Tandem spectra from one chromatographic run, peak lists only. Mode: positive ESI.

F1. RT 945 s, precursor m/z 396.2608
301.209;26,
283.204;38,
256.216;29,
255.210;100,
199.148;36,
173.133;47,
143.085;27,
131.087;85,
109.099;32,
69.069;21

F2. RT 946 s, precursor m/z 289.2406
135.116;25,
133.102;21,
123.116;23,
121.101;54,
109.101;57,
107.085;56,
95.086;100,
93.070;40,
81.070;68,
69.070;24

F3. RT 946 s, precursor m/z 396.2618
283.203;52,
256.213;26,
255.211;100,
199.148;28,
173.133;39,
145.100;34,
143.084;24,
131.086;89,
105.071;23,
95.086;24

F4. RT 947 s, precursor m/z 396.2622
283.204;32,
255.211;100,
199.148;42,
173.132;41,
145.102;27,
143.085;26,
131.086;86,
109.099;29,
95.084;28,
69.069;28

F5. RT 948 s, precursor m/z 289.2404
135.117;25,
123.117;23,
121.101;56,
109.100;65,
107.086;49,
95.086;100,
93.070;38,
81.069;79,
69.070;23,
67.054;16

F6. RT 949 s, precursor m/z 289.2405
135.117;24,
123.116;26,
121.101;57,
109.100;60,
107.085;54,
95.085;100,
93.070;40,
81.070;74,
69.069;24,
67.054;16

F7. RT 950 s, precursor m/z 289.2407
135.117;22,
123.116;28,
121.101;55,
109.101;59,
107.086;51,
95.085;100,
93.070;38,
81.070;80,
69.070;24,
67.054;16

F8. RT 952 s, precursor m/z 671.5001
348.260;19,
347.254;100,
319.227;8,
317.210;21,
301.214;12,
299.203;10,
289.214;16,
273.218;10,
271.202;10,
253.199;6

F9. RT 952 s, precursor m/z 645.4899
322.245;3,
321.240;14,
303.233;14,
290.253;12,
289.252;100,
271.237;7,
163.150;5,
139.109;5,
121.102;4,
109.101;4

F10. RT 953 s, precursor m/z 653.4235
335.220;15,
317.208;42,
301.215;28,
299.197;34,
291.258;59,
290.257;100,
289.250;51,
273.222;27,
271.206;23,
109.100;13

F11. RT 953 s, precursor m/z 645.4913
321.242;13,
304.235;4,
303.233;16,
290.256;18,
289.251;100,
271.243;4,
139.107;6,
135.118;4,
121.100;7,
109.102;6

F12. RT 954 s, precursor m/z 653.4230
335.222;32,
317.212;100,
301.216;35,
299.200;46,
291.259;50,
290.257;81,
289.247;58,
289.218;66,
273.222;42,
271.208;53

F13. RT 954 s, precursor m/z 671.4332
347.254;49,
335.223;40,
319.230;26,
318.217;28,
317.210;100,
301.214;59,
299.201;41,
289.217;50,
273.221;29,
271.208;56

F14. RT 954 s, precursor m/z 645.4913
322.247;5,
321.241;16,
303.235;17,
290.254;13,
289.252;100,
163.150;4,
149.132;5,
139.110;4,
121.100;11,
109.104;6

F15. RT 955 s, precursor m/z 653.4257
335.223;47,
319.225;36,
317.210;100,
301.217;55,
299.201;67,
290.252;39,
289.219;73,
273.222;38,
271.206;67,
255.211;25

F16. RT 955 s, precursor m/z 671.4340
347.256;28,
335.222;30,
319.225;22,
318.213;31,
317.210;100,
301.218;41,
299.200;39,
289.216;61,
273.221;26,
271.207;33

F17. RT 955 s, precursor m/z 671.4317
347.256;20,
335.221;33,
319.225;19,
318.215;27,
317.210;100,
301.217;46,
299.200;36,
289.219;48,
273.223;21,
271.206;45

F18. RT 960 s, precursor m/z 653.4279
335.221;41,
319.230;35,
318.217;23,
317.213;100,
301.215;55,
299.203;46,
289.216;50,
273.225;53,
271.204;49,
255.211;28

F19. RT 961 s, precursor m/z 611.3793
319.224;41,
301.216;91,
293.170;33,
275.164;100,
273.219;82,
255.212;45,
247.172;30,
229.162;39,
211.145;23,
201.162;25

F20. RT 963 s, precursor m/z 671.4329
335.222;46,
319.223;49,
318.214;24,
317.209;100,
302.218;23,
301.216;80,
299.199;40,
289.216;72,
273.220;37,
271.206;45

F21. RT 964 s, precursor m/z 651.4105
335.222;50,
319.228;47,
317.211;100,
301.220;48,
299.203;62,
289.219;46,
273.220;44,
271.207;37,
255.206;25,
143.081;20

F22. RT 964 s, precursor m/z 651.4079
335.217;35,
319.221;25,
317.212;100,
315.200;16,
301.215;61,
299.200;42,
289.222;42,
273.222;37,
271.206;39,
255.212;17

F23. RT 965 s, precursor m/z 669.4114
335.219;52,
319.222;35,
318.207;25,
317.207;100,
301.216;56,
299.200;49,
289.218;45,
273.219;41,
271.208;58,
255.206;26

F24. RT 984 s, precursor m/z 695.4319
678.442;46,
677.435;100,
659.435;10,
299.199;24,
283.206;15,
271.207;21,
255.209;15,
253.198;16,
197.133;11,
131.083;12

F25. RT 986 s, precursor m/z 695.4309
678.432;46,
677.436;100,
659.431;16,
617.415;15,
317.212;18,
299.195;31,
283.203;20,
271.200;23,
255.208;17,
131.086;21

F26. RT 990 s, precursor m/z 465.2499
255.209;7,
199.146;4,
189.092;4,
165.054;4,
149.059;4,
148.048;11,
147.044;100,
145.100;4,
131.086;15,
91.054;3

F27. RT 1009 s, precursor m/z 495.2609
269.177;9,
255.214;5,
184.072;10,
178.059;10,
177.055;100,
159.111;5,
149.064;5,
131.082;9,
104.105;12,
67.052;5

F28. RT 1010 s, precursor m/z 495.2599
463.304;6,
269.177;6,
189.086;5,
184.071;9,
178.057;17,
177.055;100,
145.026;6,
131.086;8,
117.071;7,
104.107;11

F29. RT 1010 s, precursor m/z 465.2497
283.203;4,
255.209;12,
199.147;4,
173.132;5,
165.058;4,
148.047;10,
147.044;100,
145.101;5,
131.084;14,
69.070;5

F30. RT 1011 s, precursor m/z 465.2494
255.209;12,
189.090;4,
173.130;6,
165.056;4,
148.048;9,
147.118;4,
147.044;100,
145.099;6,
131.085;13,
95.085;4

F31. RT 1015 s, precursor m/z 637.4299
320.230;9,
319.225;43,
302.219;21,
301.216;100,
274.224;16,
273.221;70,
255.209;36,
245.225;14,
189.163;8,
149.096;6

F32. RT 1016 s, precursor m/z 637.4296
320.231;9,
319.226;45,
302.217;23,
301.215;100,
274.225;13,
273.221;66,
255.210;31,
245.225;13,
189.162;7,
149.094;7

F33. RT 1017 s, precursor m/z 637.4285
320.228;9,
319.226;44,
302.220;20,
301.215;100,
274.222;15,
273.220;71,
255.210;33,
245.226;12,
189.163;7,
189.090;7

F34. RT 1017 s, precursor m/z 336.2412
273.221;59,
255.213;73,
189.163;60,
161.130;59,
145.101;59,
143.085;54,
117.069;55,
105.070;72,
95.085;61,
69.070;100

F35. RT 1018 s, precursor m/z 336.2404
273.220;72,
255.212;76,
145.103;59,
133.101;63,
131.085;70,
109.101;68,
105.069;70,
95.086;58,
91.053;61,
69.070;100

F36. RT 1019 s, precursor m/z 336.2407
273.219;67,
255.210;58,
145.100;65,
143.086;62,
133.102;66,
131.085;62,
109.100;63,
105.070;50,
91.055;54,
69.069;100

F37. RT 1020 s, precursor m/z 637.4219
320.229;11,
319.226;47,
302.220;21,
301.215;100,
274.222;14,
273.221;68,
255.209;35,
245.227;12,
189.161;8,
189.092;8

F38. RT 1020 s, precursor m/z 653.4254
635.436;18,
336.250;46,
320.230;18,
319.228;92,
317.204;12,
302.217;20,
301.216;100,
299.198;12,
273.221;37,
255.209;14

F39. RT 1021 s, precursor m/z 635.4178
320.229;5,
319.225;43,
302.219;10,
301.215;100,
274.225;6,
273.220;70,
255.211;28,
245.227;11,
189.090;6,
149.095;6

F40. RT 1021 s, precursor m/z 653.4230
635.434;32,
336.255;36,
320.228;16,
319.226;82,
317.213;15,
302.219;19,
301.217;100,
299.208;15,
273.220;48,
255.209;18

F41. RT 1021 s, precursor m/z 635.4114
320.228;9,
319.227;45,
302.216;14,
301.216;100,
274.227;8,
273.222;70,
255.211;33,
245.225;14,
135.116;9,
131.087;8

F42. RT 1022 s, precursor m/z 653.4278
635.419;36,
336.250;47,
319.279;20,
319.225;100,
317.211;26,
302.221;20,
301.217;100,
299.200;20,
273.220;32,
255.214;21

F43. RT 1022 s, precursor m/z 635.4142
320.234;8,
319.226;48,
302.220;9,
301.215;100,
299.202;11,
273.222;66,
255.214;29,
245.228;10,
217.156;8,
199.146;7

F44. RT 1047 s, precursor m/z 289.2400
135.118;27,
123.118;27,
121.099;78,
119.086;20,
109.101;65,
107.085;68,
95.085;97,
93.068;28,
81.069;100,
69.071;22

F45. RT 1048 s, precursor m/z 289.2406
135.119;17,
123.117;21,
121.101;43,
109.100;48,
107.086;47,
95.085;100,
93.070;33,
81.070;65,
79.054;16,
69.069;24

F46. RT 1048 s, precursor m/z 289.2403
135.117;18,
123.117;24,
121.100;53,
109.101;53,
107.086;48,
95.086;100,
93.071;44,
83.084;18,
81.069;71,
69.069;23

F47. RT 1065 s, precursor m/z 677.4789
318.212;6,
317.211;6,
305.247;6,
290.253;32,
289.254;100,
272.245;7,
271.237;17,
149.132;5,
133.102;6,
121.098;9

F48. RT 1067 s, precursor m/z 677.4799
335.230;5,
317.210;9,
305.242;4,
290.257;23,
289.251;100,
271.239;17,
201.169;5,
135.116;4,
121.098;5,
109.100;10

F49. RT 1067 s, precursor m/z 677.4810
335.217;3,
317.210;5,
290.251;30,
289.251;100,
271.236;19,
259.161;4,
201.166;3,
163.149;4,
139.112;3,
109.100;9

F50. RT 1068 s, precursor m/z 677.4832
323.255;4,
317.205;5,
299.200;5,
291.259;5,
290.258;16,
289.251;100,
271.237;10,
175.144;5,
163.150;9,
109.106;4

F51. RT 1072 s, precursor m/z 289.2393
149.129;19,
135.116;26,
123.120;24,
121.100;64,
109.100;68,
107.085;33,
105.070;24,
95.085;100,
93.069;46,
81.069;86

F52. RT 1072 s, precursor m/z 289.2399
135.117;23,
123.115;26,
121.100;48,
109.101;42,
107.086;46,
95.086;100,
93.069;48,
81.070;77,
69.070;31,
67.053;20

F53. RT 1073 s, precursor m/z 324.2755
289.244;32,
163.146;31,
135.115;53,
123.117;32,
121.101;76,
109.102;51,
107.084;66,
95.085;100,
93.069;37,
81.070;62

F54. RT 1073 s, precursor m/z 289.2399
135.117;27,
123.117;24,
121.101;53,
109.101;49,
107.085;51,
95.086;100,
93.070;32,
81.069;82,
69.069;33,
67.053;18

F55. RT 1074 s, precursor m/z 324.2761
191.178;23,
163.147;18,
135.116;27,
123.116;28,
121.100;58,
109.101;59,
107.085;35,
95.085;100,
93.069;19,
81.069;58

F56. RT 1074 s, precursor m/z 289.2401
135.116;22,
123.116;21,
121.100;48,
109.101;50,
107.085;48,
95.085;100,
93.070;35,
83.085;13,
81.069;81,
69.069;23

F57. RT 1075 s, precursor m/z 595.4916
290.256;20,
289.250;100,
272.244;7,
271.242;21,
215.182;5,
189.163;5,
163.145;6,
149.130;7,
147.115;6,
109.101;10

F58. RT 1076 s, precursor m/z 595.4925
290.255;22,
289.250;100,
271.240;24,
215.180;8,
163.144;6,
135.115;6,
123.117;6,
121.101;6,
109.101;7,
95.084;6

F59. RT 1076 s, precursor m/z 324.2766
191.178;23,
163.148;23,
135.117;31,
123.116;29,
121.101;66,
109.101;77,
107.085;67,
95.086;100,
81.069;73,
69.070;24

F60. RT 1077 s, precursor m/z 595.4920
290.256;23,
289.252;100,
272.243;7,
271.242;26,
191.178;6,
163.149;5,
149.131;6,
147.119;6,
121.099;6,
109.100;7

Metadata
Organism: Eremophila platythamnos
Mass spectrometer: micrOTOF-Q II
Phylogenetic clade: h
Material: leaf extract
Setting: eremean
Study: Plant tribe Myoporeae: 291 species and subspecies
